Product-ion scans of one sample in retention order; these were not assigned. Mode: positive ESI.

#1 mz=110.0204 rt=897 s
87.005(100)  89.951(13)
92.065(15)  95.015(9)
96.009(64)  96.104(7)
96.984(4)  97.011(15)
98.015(8)  99.013(30)
99.948(9)  105.012(24)

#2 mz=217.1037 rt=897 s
84.960(44)  113.959(39)
125.991(49)  152.974(44)
170.912(49)  183.016(49)
188.971(59)  191.008(100)
193.957(71)  194.010(73)
211.011(54)  212.953(63)
214.751(27)  215.199(54)

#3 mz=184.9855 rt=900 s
89.939(7)  90.948(7)
97.969(100)  112.956(8)
113.963(74)  117.976(17)
131.973(34)  141.958(44)
146.959(11)  149.981(8)
153.959(14)  159.969(47)
181.922(7)  181.952(24)

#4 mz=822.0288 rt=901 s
84.050(13)  175.987(10)
178.974(11)  251.090(10)
274.113(9)  309.908(12)
483.954(10)  491.130(9)
577.978(9)  689.864(10)
690.005(11)  737.458(11)
815.801(9)  822.018(100)

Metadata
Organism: Mus musculus
Mass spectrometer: Bruker impact HD (Q-TOF)
Preparation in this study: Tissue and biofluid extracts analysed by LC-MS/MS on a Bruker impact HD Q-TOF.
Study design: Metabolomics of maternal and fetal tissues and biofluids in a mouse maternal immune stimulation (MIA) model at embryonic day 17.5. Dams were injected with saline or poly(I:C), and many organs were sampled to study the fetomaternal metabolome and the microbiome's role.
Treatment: poly(I:C) (maternal immune stimulation)
Time: embryonic day 17.5
Material: urine
Title: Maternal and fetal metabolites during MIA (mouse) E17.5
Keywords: Microbiome, pregnancy, fetomaternal
